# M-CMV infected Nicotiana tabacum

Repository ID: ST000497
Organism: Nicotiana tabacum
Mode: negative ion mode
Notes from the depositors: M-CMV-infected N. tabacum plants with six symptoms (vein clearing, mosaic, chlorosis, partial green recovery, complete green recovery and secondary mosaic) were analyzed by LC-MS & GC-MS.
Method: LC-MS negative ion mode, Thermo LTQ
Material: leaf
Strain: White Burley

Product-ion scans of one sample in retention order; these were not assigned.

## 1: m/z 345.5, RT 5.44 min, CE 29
313.3 : 999
331.3 : 273
314.3 : 233
332.2 : 72

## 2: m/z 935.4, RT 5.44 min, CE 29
657.2 : 999
379.1 : 477
675.3 : 349
397.1 : 299
277.2 : 232
415.2 : 38
565.3 : 28
287.0 : 24
305.2 : 21

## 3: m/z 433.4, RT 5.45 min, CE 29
152.9 : 999
171.0 : 75
415.3 : 34
153.9 : 31

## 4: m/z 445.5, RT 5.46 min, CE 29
313.3 : 999
415.3 : 411
314.3 : 211
331.3 : 185
427.5 : 144
416.4 : 122
191.0 : 112
295.2 : 52
428.6 : 51
332.3 : 44

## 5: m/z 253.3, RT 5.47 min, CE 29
235.0 : 999
253.3 : 317
236.2 : 156
233.6 : 39
82.8 : 39
209.1 : 36

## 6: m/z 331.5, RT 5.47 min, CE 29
313.2 : 999
331.2 : 237
314.3 : 234

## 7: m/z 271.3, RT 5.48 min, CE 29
225.2 : 999
226.2 : 153
253.2 : 38

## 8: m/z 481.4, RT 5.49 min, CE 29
409.4 : 999
410.3 : 185
245.0 : 56
425.3 : 29

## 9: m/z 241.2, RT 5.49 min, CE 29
241.2 : 999
225.1 : 599
181.2 : 408
223.2 : 91
224.3 : 81
222.2 : 31
196.2 : 16

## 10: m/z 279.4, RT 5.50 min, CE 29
261.2 : 999
262.3 : 215
259.2 : 61
243.3 : 54
276.1 : 37
260.6 : 31

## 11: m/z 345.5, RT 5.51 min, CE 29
313.3 : 999
331.3 : 261
314.2 : 223
332.2 : 67

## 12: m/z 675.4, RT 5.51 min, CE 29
397.2 : 999
415.2 : 308
305.1 : 59
235.1 : 59
287.1 : 34
277.2 : 21

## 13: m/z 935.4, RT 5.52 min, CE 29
657.2 : 999
379.2 : 482
675.2 : 308
397.2 : 300
277.3 : 229
415.3 : 51
305.1 : 27
565.4 : 27
287.0 : 21

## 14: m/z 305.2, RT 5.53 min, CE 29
287.2 : 999

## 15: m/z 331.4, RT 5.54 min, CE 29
313.3 : 999
331.3 : 242
314.3 : 233

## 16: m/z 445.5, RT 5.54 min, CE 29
313.3 : 999
415.3 : 377
314.3 : 194
331.3 : 192
427.5 : 136
191.0 : 126
416.4 : 117
428.5 : 55
295.2 : 52
332.2 : 48

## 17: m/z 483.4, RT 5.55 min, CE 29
255.1 : 999
256.1 : 165
152.8 : 71
227.0 : 65
391.2 : 54

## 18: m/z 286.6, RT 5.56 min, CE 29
239.2 : 999
286.5 : 764
266.5 : 350
240.2 : 177
269.3 : 155
268.2 : 131
267.5 : 102
149.1 : 92
265.4 : 72
210.2 : 42
136.8 : 32
245.2 : 24
205.0 : 24
227.1 : 21
175.2 : 21

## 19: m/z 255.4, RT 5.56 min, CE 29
255.2 : 999
237.2 : 97
238.3 : 13
234.3 : 12

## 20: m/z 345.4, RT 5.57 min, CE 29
313.2 : 999
331.2 : 268
314.3 : 239
332.3 : 73

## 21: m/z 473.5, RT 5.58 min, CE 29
473.4 : 999
458.3 : 148
205.1 : 118
457.3 : 104
459.3 : 36
206.1 : 33
267.2 : 29
443.4 : 16
444.4 : 12
268.1 : 7
416.4 : 6

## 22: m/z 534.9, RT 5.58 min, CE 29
255.1 : 999
473.3 : 901
235.0 : 690
299.0 : 526
403.4 : 516
504.6 : 413
256.0 : 167
280.2 : 167
491.5 : 151
461.2 : 133
274.9 : 130
401.3 : 123
279.2 : 122
489.6 : 114
471.5 : 112
534.6 : 112
443.5 : 108
359.3 : 106
415.0 : 101
490.7 : 99
262.2 : 95
515.6 : 89
486.8 : 88
476.3 : 88
391.4 : 87
517.5 : 87
516.7 : 84
502.7 : 76
281.4 : 74
445.5 : 74
402.2 : 73
328.1 : 67
387.7 : 64
237.1 : 63
277.0 : 60
505.4 : 57

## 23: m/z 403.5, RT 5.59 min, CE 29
387.3 : 999
313.4 : 837
388.3 : 323
331.3 : 166
314.4 : 154
148.9 : 109
332.4 : 41
385.3 : 29

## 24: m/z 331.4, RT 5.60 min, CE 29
313.3 : 999
331.3 : 242
314.3 : 239

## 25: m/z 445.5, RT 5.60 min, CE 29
313.3 : 999
415.4 : 386
314.4 : 197
331.2 : 179
416.5 : 127
427.4 : 122
191.0 : 117
295.3 : 55
332.2 : 48
428.4 : 48

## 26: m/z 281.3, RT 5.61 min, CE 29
281.2 : 999
263.1 : 779
264.3 : 137
250.9 : 25
97.0 : 20
111.8 : 20
161.0 : 19
209.1 : 19
183.1 : 18
253.2 : 18
187.1 : 17
223.3 : 16

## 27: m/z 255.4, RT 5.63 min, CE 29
255.1 : 999
237.2 : 108
238.2 : 18
211.1 : 15
234.2 : 13
226.0 : 10
239.1 : 10
212.1 : 8
195.2 : 7
210.1 : 7
198.2 : 5

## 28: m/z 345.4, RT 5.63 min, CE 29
313.3 : 999
331.4 : 266
314.3 : 187
332.3 : 66

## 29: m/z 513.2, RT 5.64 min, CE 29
277.1 : 999
253.2 : 92

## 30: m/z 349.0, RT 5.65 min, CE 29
305.2 : 999
316.4 : 665
315.7 : 350
334.4 : 287
317.3 : 75
314.4 : 63
331.4 : 33
330.3 : 30
333.4 : 27
335.3 : 26
287.2 : 22

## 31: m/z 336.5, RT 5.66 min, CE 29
319.3 : 999
317.2 : 957
291.1 : 186
318.4 : 185
293.1 : 177
305.2 : 150
280.2 : 150
315.1 : 114
208.8 : 78
263.1 : 75
163.1 : 63
276.2 : 60
113.1 : 55
277.3 : 48
193.1 : 34
320.5 : 34
149.8 : 31
336.3 : 23

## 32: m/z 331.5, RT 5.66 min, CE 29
313.4 : 999
331.4 : 251
314.4 : 211

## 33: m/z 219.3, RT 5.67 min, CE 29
219.1 : 999
132.9 : 340
161.9 : 198
133.9 : 170
148.1 : 168
175.9 : 86
147.0 : 80
160.9 : 68
135.0 : 46
190.1 : 43
163.0 : 35
175.0 : 28
149.0 : 26
205.0 : 24
203.0 : 16
191.2 : 14
176.9 : 12
203.9 : 10
189.0 : 8

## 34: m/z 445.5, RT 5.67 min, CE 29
313.3 : 999
415.4 : 372
314.3 : 199
331.3 : 175
427.4 : 136
416.4 : 122
191.0 : 114
295.3 : 49
428.5 : 49
332.3 : 45

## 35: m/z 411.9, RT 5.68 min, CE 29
410.3 : 999
393.4 : 466
365.5 : 460
392.3 : 325
367.6 : 316
366.8 : 291
379.4 : 140
368.8 : 127
278.4 : 125
349.3 : 124
331.7 : 105
394.4 : 88
385.4 : 82
295.1 : 74
296.1 : 68
319.5 : 65
351.6 : 64
353.2 : 63
350.3 : 62
170.7 : 60
158.8 : 59
281.2 : 58
283.1 : 57
269.5 : 56
255.4 : 55
225.3 : 52
327.3 : 46
254.1 : 45
382.4 : 44
375.5 : 43
311.4 : 43
172.2 : 43
337.5 : 43
373.0 : 41
395.6 : 41
342.4 : 39

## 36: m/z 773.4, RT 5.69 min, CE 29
277.3 : 999
513.1 : 93
641.6 : 78

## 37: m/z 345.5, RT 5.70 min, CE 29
313.4 : 999
331.4 : 263
314.4 : 213
332.3 : 69

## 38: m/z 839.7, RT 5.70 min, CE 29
559.4 : 999
561.4 : 569
560.4 : 265
562.5 : 122

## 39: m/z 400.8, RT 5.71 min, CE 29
383.3 : 999
311.4 : 723
384.3 : 692
329.5 : 673
357.4 : 645
381.3 : 639
339.5 : 389
331.5 : 382
401.0 : 368
309.3 : 360
271.4 : 339
186.0 : 329
369.3 : 328
399.0 : 313
326.3 : 312
148.8 : 275
356.4 : 269
371.3 : 266
382.3 : 246
386.2 : 235
359.3 : 227
372.2 : 223
338.3 : 197
283.1 : 180
365.2 : 165
315.4 : 161
312.4 : 158
355.5 : 155
327.4 : 152
367.4 : 148
358.1 : 140
286.4 : 136
256.2 : 136
366.1 : 136
313.3 : 131
300.1 : 125

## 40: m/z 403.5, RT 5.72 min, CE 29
387.3 : 999
313.4 : 803
388.4 : 310
331.4 : 160
314.3 : 139
148.9 : 103
332.5 : 33
385.4 : 25
